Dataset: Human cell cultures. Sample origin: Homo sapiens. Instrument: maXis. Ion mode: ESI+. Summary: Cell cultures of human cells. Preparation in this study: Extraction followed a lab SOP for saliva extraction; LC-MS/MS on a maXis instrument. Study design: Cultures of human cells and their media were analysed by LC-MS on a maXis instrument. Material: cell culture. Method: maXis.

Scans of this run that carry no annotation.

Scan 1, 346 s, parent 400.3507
"ProductMz","norm. int. (%)"
"85.0289","46"
"102.9574","21"
"131.9731","21"
"149.0590","30"
"221.9663","31"
"229.9210","31"
"234.0369","15"
"239.2341","21"
"267.9444","23"
"341.2654","32"
"368.9903","25"
"373.9551","17"
"377.0098","27"
"377.9964","38"
"378.0610","11"
"378.9950","100"
"389.2708","47"

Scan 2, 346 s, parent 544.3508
"ProductMz","norm. int. (%)"
"104.1085","33"
"146.9829","31"
"184.0771","100"
"185.0791","28"
"195.1591","25"
"250.0370","24"
"264.7947","28"
"307.1592","22"
"361.8181","32"
"394.9669","20"
"417.8066","40"
"423.6736","21"
"448.8003","24"
"449.4837","40"
"464.7653","19"
"465.2178","16"
"481.8206","20"
"484.2642","19"
"495.7576","25"
"501.1555","19"
"526.9620","25"
"536.5455","16"

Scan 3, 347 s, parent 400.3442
"ProductMz","norm. int. (%)"
"85.0281","41"
"184.0820","11"
"192.9425","21"
"223.8717","21"
"249.9318","21"
"265.0027","12"
"296.8795","19"
"302.7689","7"
"316.8444","7"
"332.8435","16"
"337.8353","24"
"339.2079","10"
"341.3855","24"
"351.7639","20"
"352.9188","20"
"367.9912","24"
"376.9969","20"
"379.0037","28"
"382.2115","14"
"400.3426","100"

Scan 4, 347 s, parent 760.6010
"ProductMz","norm. int. (%)"
"86.0976","5"
"130.1033","6"
"170.0629","6"
"184.0722","100"
"185.0764","6"
"186.0869","5"
"201.0917","4"
"219.0865","4"
"261.9170","5"
"292.1667","7"
"322.7910","6"
"391.7495","5"
"466.2742","5"
"489.2720","8"
"546.6715","4"
"548.3090","6"
"586.7776","5"
"591.5970","6"
"605.8045","10"
"633.0731","5"
"681.8774","5"
"749.4985","12"

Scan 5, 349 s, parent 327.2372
"ProductMz","norm. int. (%)"
"183.1103","23"
"199.1410","15"
"202.1723","24"
"205.1064","42"
"233.9049","14"
"243.9067","5"
"250.9483","8"
"257.7713","14"
"260.2846","8"
"261.8948","48"
"281.8891","27"
"281.9160","19"
"310.3047","100"
"324.0497","3"
"327.2336","52"

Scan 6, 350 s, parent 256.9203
"ProductMz","norm. int. (%)"
"123.1205","34"
"171.9767","22"
"181.0853","20"
"192.8790","31"
"194.8683","29"
"197.9165","21"
"205.1179","35"
"205.8733","20"
"213.9334","20"
"215.8871","27"
"215.9288","21"
"221.8971","28"
"233.8997","100"
"233.9408","26"
"234.9050","50"
"234.9375","28"
"235.8889","30"
"239.2036","9"
"243.1729","19"
"249.8506","19"
"251.8443","35"
"251.9148","55"

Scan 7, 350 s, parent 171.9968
"ProductMz","norm. int. (%)"
"112.9396","18"
"112.9655","31"
"130.9595","23"
"148.9773","100"
"149.1309","11"
"149.9702","29"
"152.9345","25"

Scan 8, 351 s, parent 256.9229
"ProductMz","norm. int. (%)"
"115.9616","53"
"148.9620","34"
"167.0576","36"
"189.8675","26"
"197.9267","28"
"199.9120","5"
"202.8640","22"
"204.8611","27"
"215.1124","30"
"217.8835","23"
"228.8842","23"
"233.8985","66"
"234.9106","25"
"235.8717","29"
"235.8977","24"
"238.2608","26"
"251.9086","100"
"255.2217","24"

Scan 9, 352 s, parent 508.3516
"ProductMz","norm. int. (%)"
"104.1043","36"
"123.1135","27"
"184.0761","100"
"185.0803","25"
"200.0445","37"
"227.9651","35"
"300.7945","23"
"315.1725","18"
"325.2215","27"
"325.3047","29"
"396.7614","30"
"397.2975","22"
"431.3808","26"
"445.8245","8"
"459.7646","27"
"463.0835","14"
"469.1486","23"
"471.2949","20"
"472.1920","33"
"505.1594","24"

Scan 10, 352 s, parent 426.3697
"ProductMz","norm. int. (%)"
"130.0288","80"
"144.0989","15"
"182.0393","100"
"257.0572","48"
"269.1750","86"
"289.8953","42"
"316.8658","94"
"355.7580","56"
"367.1975","58"
"379.9779","62"

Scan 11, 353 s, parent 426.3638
"ProductMz","norm. int. (%)"
"115.9641","11"
"143.9483","12"
"174.9583","12"
"178.0188","8"
"255.1464","13"
"257.2998","2"
"311.3035","10"
"326.2544","14"
"343.1989","8"
"369.2723","6"
"374.8020","7"
"386.8842","15"
"390.8258","17"
"395.7397","11"
"397.8033","12"
"404.7715","13"
"426.3589","100"

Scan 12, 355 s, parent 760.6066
"ProductMz","norm. int. (%)"
"130.0634","3"
"146.9820","3"
"183.1435","3"
"184.0722","100"
"184.1113","5"
"185.0697","3"
"200.1079","3"
"261.1137","3"
"289.1228","3"
"309.1887","3"
"413.2097","3"
"432.9350","3"
"458.8244","3"
"503.1018","4"
"614.2834","3"
"630.6552","5"
"663.2449","3"
"692.8206","4"
"699.8148","3"
"722.5334","4"
"722.9933","3"
"745.5178","6"

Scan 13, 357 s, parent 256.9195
"ProductMz","norm. int. (%)"
"210.8844","11"
"210.9199","14"
"215.8882","75"
"233.8997","45"
"234.8976","35"
"235.8899","30"
"238.9079","17"
"251.9163","100"
"253.8915","27"
"255.2172","32"
"255.3215","5"

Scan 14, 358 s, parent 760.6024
"ProductMz","norm. int. (%)"
"87.0995","5"
"184.0738","100"
"185.0771","12"
"200.1385","4"
"268.1170","6"
"281.0788","4"
"293.1883","4"
"300.1540","4"
"318.0886","4"
"351.1369","4"
"500.2384","5"
"513.7366","5"
"593.7616","4"
"627.2794","4"
"646.3164","5"
"657.3563","8"
"689.8292","5"
"721.9652","5"
"723.7242","5"
"726.0123","5"
"745.0536","11"
"757.6898","5"

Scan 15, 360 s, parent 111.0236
"ProductMz","norm. int. (%)"
"87.0027","85"
"88.0070","93"
"98.0057","23"
"111.0239","100"

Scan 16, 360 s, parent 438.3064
"ProductMz","norm. int. (%)"
"127.1051","40"
"151.9927","45"
"154.9964","42"
"228.1883","58"
"259.0245","47"
"266.2544","44"
"267.2814","34"
"267.3183","16"
"268.7623","19"
"284.3009","100"
"295.1097","29"
"321.7655","24"
"326.1615","62"
"326.1904","34"
"338.1392","33"
"353.7865","56"
"372.7665","36"
"381.3262","37"
"397.2249","32"
"399.6857","50"
"420.2776","33"
"435.2343","20"

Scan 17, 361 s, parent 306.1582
"ProductMz","norm. int. (%)"
"95.0935","39"
"99.1154","28"
"109.1078","31"
"115.0724","37"
"176.9143","29"
"199.0029","30"
"215.9039","29"
"237.9884","38"
"239.8956","43"
"240.1059","38"
"241.9232","42"
"254.9592","51"
"256.0263","95"
"258.0088","62"
"259.0216","29"
"260.0185","45"
"266.1880","36"
"272.9863","86"
"275.0304","30"
"284.0168","100"
"295.1452","46"
"304.1755","38"

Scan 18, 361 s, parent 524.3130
"ProductMz","norm. int. (%)"
"104.0954","20"
"104.1090","15"
"176.0417","20"
"184.0754","100"
"185.0763","35"
"186.0693","14"
"200.8581","13"
"222.9635","13"
"231.9314","14"
"272.8038","19"
"281.9778","16"
"317.8889","17"
"339.1417","16"
"361.1834","14"
"390.0329","18"
"396.9494","14"
"461.0865","14"
"478.1706","13"
"478.3310","29"
"482.1552","13"
"496.3305","23"
"522.3613","34"

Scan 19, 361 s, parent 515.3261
"ProductMz","norm. int. (%)"
"104.1102","66"
"146.9701","9"
"164.9928","9"
"181.0214","8"
"184.0682","7"
"193.0972","8"
"211.1051","8"
"258.0403","12"
"295.1999","10"
"313.2761","5"
"313.3910","4"
"314.2371","7"
"329.6521","10"
"346.9871","7"
"364.9376","7"
"417.9645","7"
"419.1751","7"
"449.2030","8"
"459.2453","100"
"478.3223","10"
"486.8071","9"
"490.1096","5"

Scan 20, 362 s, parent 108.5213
"ProductMz","norm. int. (%)"
"97.5130","36"
"98.0163","38"
"98.5126","100"
"99.5171","69"
"105.0061","40"

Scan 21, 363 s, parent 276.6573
"ProductMz","norm. int. (%)"
"99.0494","23"
"133.0542","17"
"149.0260","100"
"162.9449","16"
"184.0693","10"
"231.8958","8"
"236.9425","20"

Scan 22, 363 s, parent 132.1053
"ProductMz","norm. int. (%)"
"86.0973","82"
"87.1081","31"
"109.0136","14"
"111.0207","16"
"113.9614","11"
"120.9641","18"
"132.1032","100"

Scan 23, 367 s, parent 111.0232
"ProductMz","norm. int. (%)"
"88.3415","4"
"90.5041","24"
"107.0090","20"
"108.5189","100"

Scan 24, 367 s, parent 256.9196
"ProductMz","norm. int. (%)"
"117.9613","31"
"133.9733","25"
"140.1528","27"
"159.9903","31"
"210.8954","41"
"215.8445","22"
"215.8944","72"
"230.8888","29"
"233.8958","100"
"233.9335","31"
"234.8938","21"
"235.8889","21"
"237.0277","29"
"239.1226","8"
"247.8901","48"
"251.9087","33"
"256.9192","40"

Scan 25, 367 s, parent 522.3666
"ProductMz","norm. int. (%)"
"104.1095","28"
"135.1179","23"
"137.1364","23"
"166.0659","4"
"184.0680","100"
"185.0769","19"
"261.9834","25"
"264.8900","7"
"304.1136","5"
"308.2372","26"
"339.1572","21"
"385.2335","28"
"407.7621","21"
"423.2057","21"
"435.1987","16"
"502.1160","19"
"504.3502","17"
"505.8893","18"
"507.3773","9"
"508.3609","13"
"522.3600","99"

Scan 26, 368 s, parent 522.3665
"ProductMz","norm. int. (%)"
"104.1102","27"
"116.8960","2"
"125.0054","4"
"145.9525","2"
"181.0314","4"
"184.0739","94"
"185.0732","3"
"186.0855","2"
"201.1520","3"
"258.0902","3"
"258.1153","5"
"301.1015","4"
"339.2744","4"
"370.9512","4"
"399.2453","2"
"419.7554","3"
"445.2738","2"
"446.7561","5"
"479.6742","3"
"504.3484","4"
"522.3600","100"

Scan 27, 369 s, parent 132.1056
"ProductMz","norm. int. (%)"
"86.0984","100"
"86.1119","90"

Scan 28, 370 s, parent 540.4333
"ProductMz","norm. int. (%)"
"104.1135","29"
"142.0873","20"
"184.0756","22"
"193.1169","19"
"236.9889","24"
"283.2649","39"
"298.8691","18"
"316.9512","15"
"327.2065","20"
"334.9683","22"
"340.3163","47"
"341.3233","15"
"369.1942","13"
"375.6750","5"
"398.0374","18"
"464.2321","24"
"476.0604","14"
"485.2568","26"
"496.8844","15"
"507.5201","11"
"538.4174","67"
"540.4274","100"

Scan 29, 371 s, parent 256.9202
"ProductMz","norm. int. (%)"
"115.0725","27"
"115.9658","24"
"117.8351","5"
"156.8915","21"
"164.1576","29"
"174.0802","24"
"174.8741","15"
"194.8690","15"
"194.9448","21"
"197.1104","24"
"205.0645","8"
"210.8840","25"
"215.8932","35"
"231.9765","18"
"233.9026","100"
"235.8950","28"
"241.1870","20"
"251.9223","15"
"252.9205","22"
"253.9070","16"

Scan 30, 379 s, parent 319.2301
"ProductMz","norm. int. (%)"
"259.7787","74"
"279.1478","18"
"299.1649","92"
"301.1109","85"
"303.2405","83"
"309.9679","100"

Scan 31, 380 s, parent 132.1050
"ProductMz","norm. int. (%)"
"86.0976","26"
"111.0168","21"
"119.0231","32"
"132.1039","100"

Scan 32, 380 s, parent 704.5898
"ProductMz","norm. int. (%)"
"126.0066","4"
"159.1223","3"
"184.0752","100"
"185.0530","4"
"185.0750","16"
"186.0783","5"
"203.9799","3"
"271.0223","3"
"280.2719","3"
"284.1749","3"
"315.9442","4"
"318.9445","3"
"323.0124","3"
"453.2196","3"
"461.4402","2"
"529.9779","2"
"561.1984","4"
"574.2075","4"
"596.8719","3"
"602.8342","4"
"687.3546","6"
"702.9210","5"

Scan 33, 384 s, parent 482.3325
"ProductMz","norm. int. (%)"
"101.0578","15"
"245.0421","12"
"255.1308","8"
"284.7997","20"
"291.8547","16"
"305.7963","8"
"323.2712","13"
"341.3040","100"
"342.3192","42"
"371.8708","6"
"371.8978","8"
"395.9371","13"
"409.7483","6"
"421.2783","10"
"421.3298","11"
"435.2253","10"
"464.3091","36"
"465.3192","22"
"466.3085","13"
"480.3407","39"
"482.3314","64"

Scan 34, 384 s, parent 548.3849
"ProductMz","norm. int. (%)"
"179.0152","100"
"261.1657","74"
"297.0573","56"
"311.2274","62"
"344.1811","36"
"345.8989","58"
"416.6708","24"
"436.7568","81"
"439.7218","32"
"447.7985","36"
"487.7509","62"
"507.6011","41"
"521.9044","40"
"530.3737","43"
"542.8291","21"
"545.5223","33"

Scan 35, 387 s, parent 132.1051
"ProductMz","norm. int. (%)"
"86.0989","100"
"100.0250","35"
"109.0232","25"
"110.0206","30"
"111.0236","31"
"112.0173","25"
"113.9681","26"

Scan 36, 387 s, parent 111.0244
"ProductMz","norm. int. (%)"
"79.0193","80"
"87.0081","78"
"88.0032","63"
"88.0249","90"
"92.9468","53"
"96.0157","100"
"101.9714","24"
"107.0142","82"
"109.0196","29"

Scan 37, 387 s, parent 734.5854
"ProductMz","norm. int. (%)"
"98.9870","8"
"184.0700","100"
"184.1043","14"
"185.0750","21"
"195.0392","9"
"327.9600","11"
"339.2950","11"
"357.0045","8"
"386.2153","9"
"403.3604","11"
"417.7087","6"
"432.7146","9"
"519.7197","9"
"522.6422","9"
"536.6304","10"
"569.2568","10"
"588.6613","7"
"601.0464","9"
"623.5762","7"
"699.1369","8"
"731.6130","8"
"734.5806","62"

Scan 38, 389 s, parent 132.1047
"ProductMz","norm. int. (%)"
"86.1017","25"
"100.0163","32"
"109.0194","17"
"111.0191","14"
"112.0186","22"
"115.9661","31"
"118.9615","10"
"128.9661","17"
"132.1037","100"

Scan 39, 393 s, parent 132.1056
"ProductMz","norm. int. (%)"
"86.1015","55"
"87.1019","50"
"92.0041","26"
"97.0110","8"
"98.9636","12"
"109.0189","27"
"112.0197","28"
"117.9657","14"
"132.1020","100"

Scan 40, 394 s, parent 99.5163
"ProductMz","norm. int. (%)"
"79.0599","69"
"88.0030","69"
"97.0303","73"
"98.0082","100"

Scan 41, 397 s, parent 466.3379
"ProductMz","norm. int. (%)"
"166.0901","65"
"183.1247","78"
"188.9768","56"
"190.9650","77"
"195.1273","74"
"199.8572","66"
"252.7928","65"
"258.0075","39"
"291.0959","56"
"294.3276","98"
"299.0251","76"
"328.9485","94"
"339.1715","87"
"351.1846","43"
"363.3233","100"
"377.2041","80"
"423.2963","47"
"425.2927","90"
"425.8224","54"
"448.3141","66"
"464.3056","33"
"464.3714","64"

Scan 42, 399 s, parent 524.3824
"ProductMz","norm. int. (%)"
"125.0623","5"
"161.1025","4"
"184.0078","4"
"184.0781","100"
"185.0642","6"
"196.9500","5"
"215.2011","6"
"248.0226","4"
"277.0819","4"
"283.0679","4"
"341.3140","4"
"355.7270","3"
"370.7581","4"
"404.7296","5"
"415.7554","4"
"458.8040","3"
"476.7269","4"
"505.3575","3"
"506.3595","6"
"507.3798","3"
"522.3604","8"
"524.3815","50"

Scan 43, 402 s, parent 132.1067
"ProductMz","norm. int. (%)"
"86.0930","11"
"87.0904","12"
"111.0162","14"
"132.1041","100"

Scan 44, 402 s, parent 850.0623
"ProductMz","norm. int. (%)"
"179.0661","40"
"184.0723","30"
"185.1629","32"
"195.0897","52"
"249.7925","34"
"398.2276","33"
"432.9730","33"
"437.2091","31"
"514.9016","31"
"536.3320","28"
"622.2198","40"
"674.8203","28"
"680.1964","32"
"723.0012","37"
"789.9796","32"
"803.4189","30"
"807.9330","38"
"807.9894","100"
"809.0175","29"
"823.9884","35"
"845.7642","59"
"846.5281","59"

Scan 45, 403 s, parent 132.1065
"ProductMz","norm. int. (%)"
"86.1026","52"
"111.0198","100"

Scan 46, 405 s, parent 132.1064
"ProductMz","norm. int. (%)"
"86.0983","100"
"100.0979","51"
"116.9765","24"

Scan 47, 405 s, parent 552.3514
"ProductMz","norm. int. (%)"
"86.0996","16"
"184.0769","100"
"185.0809","17"
"258.0005","15"
"281.9776","15"
"314.0348","15"
"358.2355","14"
"371.1098","16"
"374.1237","15"
"383.1668","14"
"384.1389","13"
"386.7248","16"
"460.0499","20"
"511.2149","19"
"522.2515","15"
"524.3669","18"
"526.2586","18"
"528.0074","16"
"530.7498","19"
"533.3151","16"
"550.3764","31"
"550.8354","22"

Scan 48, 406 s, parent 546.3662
"ProductMz","norm. int. (%)"
"86.0991","11"
"104.1092","18"
"115.9674","8"
"146.9830","33"
"218.8967","10"
"282.9602","14"
"296.1000","9"
"316.3321","7"
"326.7357","5"
"332.7104","9"
"358.9080","6"
"371.3581","7"
"419.8324","7"
"441.7845","7"
"443.2585","10"
"466.0179","8"
"479.3403","5"
"487.2866","66"
"488.2796","24"
"488.3368","7"
"544.3497","8"
"546.3596","100"

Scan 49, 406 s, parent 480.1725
"ProductMz","norm. int. (%)"
"102.0920","27"
"116.9837","24"
"167.0570","39"
"169.0514","18"
"170.9944","14"
"192.0005","26"
"193.0857","24"
"223.0642","100"
"225.0462","62"
"265.0120","16"
"265.0311","20"
"281.0458","22"
"283.0557","21"
"297.0856","36"
"298.0878","45"
"299.0607","16"
"301.0586","14"
"308.8615","15"
"373.7381","14"
"374.3145","13"
"381.7387","17"
"478.3532","14"

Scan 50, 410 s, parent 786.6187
"ProductMz","norm. int. (%)"
"105.1049","4"
"168.0782","3"
"184.0739","100"
"185.0800","3"
"186.0775","4"
"192.0936","3"
"255.1830","3"
"274.0582","4"
"377.8295","3"
"466.2793","3"
"513.0917","3"
"542.2574","2"
"543.8145","4"
"544.3219","3"
"568.3134","3"
"601.1725","3"
"657.1578","3"
"782.6023","3"
"783.5795","4"
"783.6556","4"
"784.6068","7"
"784.6614","4"

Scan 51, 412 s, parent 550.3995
"ProductMz","norm. int. (%)"
"104.1088","24"
"105.1111","5"
"125.0036","8"
"166.0747","5"
"179.1137","5"
"184.0747","100"
"184.9585","4"
"258.1143","6"
"351.1137","4"
"364.9364","4"
"474.9323","4"
"489.7894","4"
"510.9813","4"
"526.9999","4"
"528.0021","9"
"528.5026","6"
"532.3729","10"
"533.3610","4"
"537.4874","5"
"537.9845","4"
"539.4989","4"
"548.4977","10"

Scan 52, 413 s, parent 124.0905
"ProductMz","norm. int. (%)"
"96.0788","17"
"124.0892","100"

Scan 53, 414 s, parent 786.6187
"ProductMz","norm. int. (%)"
"183.9915","3"
"184.0712","100"
"185.0730","8"
"186.0780","3"
"261.0858","3"
"295.1352","2"
"302.1235","2"
"342.2066","2"
"393.2610","3"
"435.9819","2"
"522.4137","3"
"527.4547","2"
"600.5079","2"
"608.6108","3"
"717.0372","2"
"732.6365","2"
"744.9539","2"
"782.5586","3"
"783.5795","4"
"783.6146","4"
"784.5875","9"

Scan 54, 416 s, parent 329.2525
"ProductMz","norm. int. (%)"
"95.0109","9"
"121.1013","16"
"142.0744","16"
"145.1010","14"
"153.1258","10"
"161.1042","15"
"161.1390","9"
"174.9939","12"
"184.0749","15"
"187.1689","10"
"189.1340","10"
"195.9905","13"
"201.1617","9"
"205.1389","11"
"216.1842","13"
"231.1463","13"
"259.1727","14"
"282.2225","11"
"311.2294","15"
"322.8555","10"
"327.2502","10"
"329.2505","100"

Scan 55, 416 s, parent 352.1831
"ProductMz","norm. int. (%)"
"148.9937","45"
"184.0757","100"
"185.0782","41"
"189.0054","14"
"189.0584","32"
"195.0593","39"
"236.2436","56"
"247.9154","28"
"262.2523","38"
"263.2534","21"
"264.2672","39"
"264.2906","83"
"265.2749","46"
"309.1377","53"
"312.1526","45"
"313.2810","35"
"315.1717","11"
"327.8102","34"
"329.1657","100"
"331.3073","32"

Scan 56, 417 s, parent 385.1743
"ProductMz","norm. int. (%)"
"165.0739","39"
"169.0133","36"
"171.0029","80"
"179.0007","39"
"189.0080","100"
"197.0052","64"
"202.0229","36"
"205.0202","63"
"209.0126","36"
"211.0742","50"
"229.0314","70"
"233.0781","55"
"239.0396","40"
"247.0495","53"
"263.0254","38"
"272.1047","36"
"273.0365","46"
"276.0606","39"
"277.0607","80"
"291.0768","38"
"303.0816","49"
"331.1115","60"

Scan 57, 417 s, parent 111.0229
"ProductMz","norm. int. (%)"
"88.0075","17"
"90.5085","19"
"99.5110","34"
"99.9352","9"
"100.5109","40"
"108.5190","100"
"108.7702","10"
"109.5137","56"

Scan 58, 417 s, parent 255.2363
"ProductMz","norm. int. (%)"
"102.0823","100"
"111.0763","73"
"121.1081","73"
"136.1258","78"
"144.1197","85"
"158.9941","81"
"167.1228","89"
"167.1464","85"
"175.0061","62"
"184.9888","45"
"197.0737","50"
"200.0067","99"
"215.8979","71"
"216.1082","67"
"219.1104","50"
"219.1931","47"
"220.9800","42"
"231.1667","69"
"231.9331","88"
"237.2176","94"
"239.1514","40"
"249.8990","54"

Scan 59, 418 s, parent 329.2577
"ProductMz","norm. int. (%)"
"93.0684","80"
"121.1066","100"
"137.1308","57"
"141.1175","63"
"147.1175","53"
"157.0265","70"
"161.1270","71"
"187.1454","70"
"199.1609","68"
"202.1389","56"
"210.9243","59"
"213.1747","68"
"215.1793","84"
"215.1998","62"
"221.1563","59"
"233.1506","84"
"245.1630","64"
"269.2295","62"
"294.2220","54"
"301.2119","58"
"311.2325","69"
"312.2366","80"

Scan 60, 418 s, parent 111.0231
"ProductMz","norm. int. (%)"
"97.0101","100"
"100.0131","49"
"107.0152","100"
"109.0175","83"
